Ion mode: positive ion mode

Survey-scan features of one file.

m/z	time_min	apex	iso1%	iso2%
538.501	15.86	7.2e1	-	-
712.407	15.86	7.1e1	-	-
608.570	15.86	7.1e1	-	-
565.513	15.86	4.7e1	-	-
485.316	15.86	4.3e1	-	-
413.257	15.86	3.5e1	-	-
976.507	15.86	2.8e1	-	-
649.588	15.86	2.8e1	-	-
145.955	15.86	2.2e1	-	-
273.157	15.86	2.1e1	-	-
698.615	15.86	1.7e1	-	-
593.544	15.87	4.3e1	-	-
635.585	15.87	3.4e1	-	-
468.432	15.87	2.1e1	-	-
182.193	15.87	1.8e1	-	-
527.394	15.87	1.5e1	-	-
617.383	15.88	6.1e1	52	-
599.365	15.88	5.8e1	-	-
662.604	15.88	5.6e1	-	-
688.635	15.88	3.6e1	-	-
498.472	15.88	3.4e1	-	-
506.432	15.88	2.5e1	-	-
616.388	15.88	2.3e1	-	-
714.424	15.88	1.6e1	-	-
671.570	15.88	1.4e1	-	-
101.013	15.88	1.4e1	-	-
143.962	15.89	6.5e1	-	-
602.519	15.89	5.2e1	-	-
624.597	15.89	4.7e1	-	-
628.554	15.89	2.7e1	-	-
283.253	15.89	1.6e1	-	-
648.600	15.90	6.2e1	-	-
524.483	15.90	5.9e1	-	-
526.488	15.90	4.5e1	-	-
591.523	15.90	4.5e1	-	-
510.472	15.90	4.2e1	-	-
638.623	15.90	3.9e1	-	-
382.184	15.90	3.4e1	-	-
537.483	15.90	3.3e1	-	-
704.653	15.90	3.3e1	-	-
665.618	15.90	2.7e1	-	-
737.431	15.91	6.0e1	-	-
510.464	15.91	4.5e1	-	-
623.581	15.91	3.5e1	-	-
561.474	15.91	2.6e1	-	-
509.452	15.91	2.2e1	-	-
528.511	15.91	1.9e1	-	-
590.524	15.91	6.9e1	-	-
646.575	15.91	5.2e1	-	-
644.573	15.91	4.8e1	-	-
498.464	15.91	3.0e1	-	-
706.666	15.91	2.3e1	-	-
103.960	15.91	1.8e1	-	-
634.580	15.92	6.7e1	-	-
550.490	15.92	6.3e1	-	-
674.599	15.92	4.8e1	-	-
658.594	15.92	4.3e1	-	-
609.572	15.92	3.4e1	-	-
513.494	15.92	2.0e1	-	-
142.990	15.92	2.0e1	-	-
714.408	15.92	1.7e1	-	-
554.524	15.93	7.6e1	-	-
605.539	15.93	4.2e1	-	-
560.481	15.93	4.2e1	-	-
569.549	15.93	3.4e1	-	-
103.962	15.93	2.3e1	-	-
110.022	15.93	2.1e1	-	-
113.970	15.93	1.7e1	-	-
632.571	15.94	5.8e1	51	-
621.567	15.94	3.6e1	-	-
677.618	15.94	2.6e1	-	-
529.354	15.94	2.1e1	-	-
829.422	15.94	1.6e1	-	-
691.426	15.94	1.5e1	-	-
582.557	15.95	6.4e1	-	-
574.495	15.95	5.5e1	-	-
611.437	15.95	4.7e1	-	-
676.624	15.95	4.7e1	-	-
586.488	15.95	4.4e1	-	-
534.462	15.95	4.3e1	-	-
549.485	15.95	4.1e1	-	-
617.537	15.95	3.3e1	-	-
520.454	15.95	3.1e1	-	-
615.526	15.95	3.0e1	-	-
627.530	15.95	2.0e1	-	-
673.611	15.95	1.9e1	-	-
567.538	15.96	4.5e1	-	-
542.521	15.96	2.5e1	-	-
927.145	15.96	1.5e1	-	-
662.621	15.97	4.3e1	-	-
182.969	15.97	4.3e1	-	-
553.507	15.97	3.8e1	-	-
623.578	15.97	3.6e1	-	-
691.645	15.97	1.8e1	-	-
455.260	15.97	1.4e1	-	-
660.589	15.97	4.9e1	-	-
579.527	15.97	4.2e1	-	-
508.455	15.97	4.1e1	-	-
672.588	15.97	3.4e1	-	-
145.961	15.97	2.2e1	-	-
484.456	15.97	2.2e1	-	-
698.592	15.97	1.8e1	-	-
664.623	15.98	4.6e1	-	-
603.528	15.98	3.1e1	-	-
338.324	15.98	2.6e1	-	-
397.275	15.99	5.6e1	-	-
615.369	15.99	5.4e1	-	-
595.558	15.99	4.4e1	-	-
628.549	15.99	3.2e1	-	-
702.622	15.99	2.8e1	-	-
521.452	15.99	2.4e1	-	-
645.572	15.99	2.3e1	-	-
643.556	15.99	2.3e1	-	-
457.287	15.99	2.3e1	-	-
601.517	15.99	2.1e1	-	-
536.487	16.00	5.8e1	-	-
228.195	16.00	4.7e1	-	-
681.319	16.00	2.2e1	-	-
714.616	16.00	1.7e1	-	-
588.508	16.01	6.4e1	47	-
250.172	16.02	7.4e1	-	-
610.577	16.02	5.3e1	-	-
397.268	16.02	4.5e1	-	-
674.609	16.02	4.3e1	-	-
146.984	16.02	2.7e1	-	-
506.432	16.02	2.5e1	-	-
687.598	16.02	1.8e1	-	-
275.270	16.02	3.7e1	-	-
688.625	16.02	3.4e1	-	-
716.653	16.02	2.1e1	-	-
275.262	16.03	5.1e1	-	-
618.554	16.04	6.8e1	-	-
602.521	16.04	5.2e1	-	-
607.555	16.04	4.5e1	-	-
482.441	16.04	2.3e1	-	-
404.331	16.04	1.9e1	-	-
699.584	16.04	1.7e1	-	-
182.193	16.04	1.7e1	-	-
550.497	16.05	6.8e1	47	-
901.474	16.05	4.2e1	-	-
200.162	16.05	4.1e1	-	-
635.587	16.05	3.8e1	-	-
567.534	16.05	3.7e1	-	-
637.595	16.05	3.4e1	-	-
563.498	16.05	3.0e1	-	-
587.494	16.05	2.2e1	-	-
756.501	16.05	1.7e1	-	-
662.607	16.06	5.3e1	-	-
600.507	16.06	3.8e1	-	-
542.518	16.06	3.4e1	-	-
508.448	16.06	3.1e1	-	-
531.400	16.06	2.5e1	-	-
651.619	16.07	3.4e1	-	-
555.530	16.07	3.0e1	-	-
634.575	16.08	6.1e1	-	-
524.483	16.08	5.7e1	-	-
565.507	16.08	5.0e1	-	-
676.626	16.08	3.9e1	-	-
555.512	16.08	3.2e1	-	-
804.487	16.08	3.0e1	-	-
520.455	16.08	2.7e1	-	-
613.495	16.08	1.8e1	-	-
545.439	16.08	1.7e1	-	-
576.512	16.08	6.7e1	59	-
596.560	16.08	6.3e1	-	-
536.482	16.08	5.9e1	-	-
692.649	16.08	2.9e1	-	-
223.983	16.08	2.8e1	-	-
541.512	16.08	2.3e1	-	-
626.607	16.08	2.2e1	-	-
554.532	16.09	6.6e1	-	-
637.612	16.09	3.2e1	-	-
633.567	16.09	3.1e1	-	-
631.546	16.09	2.8e1	-	-
602.529	16.10	5.5e1	63	-
688.615	16.10	3.5e1	-	-
705.653	16.10	2.5e1	-	-
103.963	16.10	2.1e1	-	-
511.473	16.10	2.0e1	-	-
582.559	16.11	7.1e1	-	-
141.967	16.11	5.9e1	-	-
664.626	16.11	5.2e1	-	-
522.473	16.11	4.3e1	-	-
226.944	16.11	2.9e1	-	-
273.159	16.11	2.5e1	-	-
102.085	16.11	1.4e1	-	-
636.592	16.12	6.4e1	-	-
633.377	16.12	2.5e1	-	-
549.488	16.13	3.1e1	-	-
575.503	16.13	2.3e1	-	-
113.018	16.13	2.2e1	-	-
671.581	16.13	1.6e1	-	-
616.537	16.13	6.2e1	-	-
562.497	16.13	5.5e1	-	-
565.515	16.13	4.8e1	-	-
660.594	16.13	4.2e1	-	-
674.618	16.13	3.9e1	-	-
605.551	16.13	3.8e1	-	-
615.510	16.13	3.0e1	-	-
542.527	16.13	2.5e1	-	-
484.465	16.13	1.8e1	-	-
649.361	16.13	1.4e1	-	-
500.481	16.13	1.4e1	-	-
690.628	16.14	4.0e1	-	-
583.561	16.14	3.0e1	-	-
595.566	16.15	4.0e1	-	-
709.404	16.15	3.0e1	-	-
555.535	16.15	2.3e1	-	-
482.450	16.15	2.2e1	-	-
559.457	16.15	2.1e1	-	-
383.258	16.15	1.8e1	-	-
568.542	16.16	6.9e1	-	-
582.545	16.16	6.5e1	-	-
650.614	16.16	6.1e1	-	-
672.589	16.16	3.7e1	-	-
642.538	16.16	3.6e1	-	-
243.874	16.16	2.5e1	-	-
186.974	16.16	2.4e1	-	-
102.093	16.16	2.0e1	-	-
608.568	16.17	7.4e1	-	-
632.566	16.17	6.8e1	-	-
638.601	16.17	5.2e1	-	-
441.287	16.17	4.7e1	-	-
614.516	16.17	3.7e1	-	-
601.384	16.17	3.7e1	-	-
510.467	16.17	3.1e1	-	-
673.592	16.17	2.7e1	-	-
556.547	16.17	2.5e1	-	-
291.199	16.17	2.3e1	-	-
600.370	16.18	6.4e1	-	-
524.486	16.18	4.9e1	-	-
250.173	16.18	4.7e1	-	-
623.594	16.18	4.1e1	-	-
358.291	16.18	3.4e1	-	-
702.626	16.18	2.9e1	-	-
675.621	16.18	2.3e1	-	-
719.654	16.18	1.5e1	-	-
604.537	16.19	7.4e1	51	-
634.588	16.19	7.0e1	-	-
522.464	16.19	4.8e1	-	-
591.523	16.19	4.1e1	-	-
615.353	16.19	2.8e1	-	-
498.473	16.19	2.4e1	-	-
722.530	16.19	1.7e1	-	-
682.603	16.19	1.7e1	-	-
712.643	16.19	1.6e1	-	-
268.219	16.19	5.1e1	-	-
551.493	16.19	3.5e1	-	-
670.569	16.19	2.5e1	-	-
596.572	16.20	6.1e1	-	-
624.603	16.20	5.2e1	-	-
536.472	16.20	5.0e1	-	-
644.556	16.20	4.3e1	-	-
651.612	16.20	3.5e1	-	-
782.511	16.20	2.4e1	-	-
514.512	16.20	1.8e1	-	-
620.566	16.21	7.2e1	-	-
607.558	16.21	4.9e1	-	-
619.561	16.21	4.1e1	-	-
567.370	16.21	3.9e1	-	-
217.097	16.21	1.8e1	-	-
672.597	16.22	3.3e1	-	-
572.472	16.22	2.9e1	-	-
562.325	16.22	2.4e1	83	-
675.608	16.22	2.4e1	-	-
158.965	16.22	2.3e1	-	-
634.580	16.23	6.5e1	-	-
508.457	16.23	3.4e1	-	-
484.449	16.23	2.2e1	-	-
182.187	16.23	2.2e1	-	-
186.148	16.23	2.0e1	-	-
610.569	16.24	5.3e1	-	-
540.326	16.24	3.6e1	-	-
542.534	16.24	3.1e1	-	-
215.127	16.24	2.1e1	-	-
129.987	16.24	1.9e1	-	-
654.638	16.24	1.9e1	-	-
664.618	16.24	5.0e1	-	-
182.966	16.24	3.1e1	-	-
631.567	16.24	2.8e1	-	-
633.107	16.25	7.2e1	-	-
690.638	16.25	3.9e1	-	-
226.951	16.25	3.0e1	-	-
496.451	16.25	2.8e1	-	-
701.642	16.25	1.7e1	-	-
550.502	16.26	5.8e1	-	-
666.627	16.26	3.4e1	-	-
541.517	16.26	2.2e1	-	-
532.447	16.26	2.1e1	-	-
742.660	16.26	1.5e1	-	-
564.513	16.27	7.1e1	-	-
636.604	16.27	6.2e1	-	-
579.528	16.27	4.4e1	-	-
621.575	16.27	3.5e1	-	-
686.602	16.27	3.2e1	-	-
510.474	16.27	3.1e1	-	-
539.483	16.27	2.9e1	-	-
645.564	16.27	2.6e1	-	-
537.477	16.27	2.1e1	-	-
714.626	16.27	2.1e1	-	-
659.589	16.27	1.8e1	-	-
632.564	16.28	6.8e1	-	-
144.985	16.28	6.5e1	-	-
602.532	16.28	4.7e1	-	-
647.570	16.28	3.6e1	-	-
575.499	16.28	2.8e1	-	-
513.487	16.28	1.5e1	-	-
550.494	16.29	6.2e1	-	-
588.507	16.29	4.8e1	-	-
581.533	16.29	4.1e1	-	-
586.491	16.29	3.7e1	-	-
713.614	16.29	1.5e1	-	-
650.606	16.30	6.2e1	-	-
548.481	16.30	5.0e1	-	-
602.518	16.30	4.4e1	-	-
649.600	16.30	3.7e1	-	-
337.317	16.30	3.2e1	-	-
494.446	16.30	2.3e1	-	-
530.422	16.30	1.6e1	-	-
607.247	16.30	6.9e1	-	-
568.547	16.30	6.3e1	-	-
636.593	16.30	5.5e1	-	-
413.261	16.30	3.3e1	-	-
427.277	16.30	3.1e1	-	-
621.384	16.30	2.9e1	-	-
597.584	16.30	2.8e1	-	-
613.498	16.30	2.0e1	-	-
547.459	16.30	1.9e1	-	-
685.592	16.30	1.5e1	-	-
618.556	16.31	7.2e1	-	-
582.556	16.31	6.3e1	-	-
563.495	16.31	4.5e1	-	-
623.584	16.31	4.2e1	-	-
672.583	16.31	3.2e1	-	-
661.598	16.31	2.5e1	-	-
536.491	16.32	4.7e1	-	-
678.637	16.32	4.2e1	-	-
595.566	16.32	4.0e1	-	-
667.644	16.32	2.0e1	-	-
682.582	16.32	1.5e1	-	-
637.601	16.33	3.4e1	-	-
143.964	16.33	3.2e1	-	-
642.554	16.33	2.9e1	-	-
647.576	16.33	2.7e1	-	-
215.122	16.33	2.6e1	-	-
498.463	16.33	2.5e1	-	-
604.543	16.34	6.6e1	-	-
562.490	16.34	5.7e1	-	-
660.594	16.34	5.5e1	-	-
600.515	16.34	3.4e1	-	-
528.510	16.34	2.6e1	-	-
485.326	16.34	2.2e1	-	-
624.593	16.35	5.2e1	-	-
544.444	16.35	1.8e1	-	-
419.287	16.35	1.7e1	-	-
634.585	16.35	6.6e1	-	-
522.472	16.35	3.5e1	-	-
526.495	16.35	3.4e1	-	-
111.526	16.35	2.2e1	-	-
677.642	16.35	2.1e1	-	-
129.989	16.35	2.1e1	-	-
698.617	16.35	1.9e1	-	-
136.026	16.35	1.7e1	-	-
932.497	16.35	1.6e1	-	-
644.557	16.36	3.9e1	-	-
549.480	16.36	3.3e1	-	-
589.514	16.36	3.2e1	-	-
598.476	16.36	2.3e1	-	-
506.443	16.36	2.2e1	-	-
182.968	16.36	1.6e1	-	-
712.609	16.37	1.8e1	-	-
391.271	16.37	1.4e1	-	-
593.541	16.38	4.1e1	-	-
139.992	16.38	3.5e1	-	-
702.638	16.38	3.3e1	-	-
716.639	16.38	2.3e1	-	-
182.962	16.38	1.6e1	-	-
638.168	16.39	6.5e1	-	-
626.161	16.39	5.4e1	-	-
579.525	16.39	4.0e1	-	-
583.554	16.39	3.8e1	-	-
640.169	16.39	3.6e1	-	-
674.583	16.39	2.9e1	-	-
569.554	16.39	2.8e1	-	-
546.457	16.39	2.5e1	-	-
626.514	16.39	2.4e1	-	-
608.568	16.40	7.1e1	-	-
638.175	16.40	6.4e1	-	-
648.600	16.40	5.7e1	-	-
837.517	16.40	5.4e1	-	-
146.987	16.40	3.4e1	-	-
648.591	16.41	6.5e1	52	-
538.503	16.41	5.1e1	-	-
524.477	16.41	4.8e1	-	-
575.487	16.41	3.2e1	-	-
508.446	16.41	2.8e1	-	-
651.626	16.41	2.7e1	-	-
721.522	16.41	2.5e1	-	-
484.450	16.41	2.0e1	-	-
712.639	16.41	1.6e1	-	-
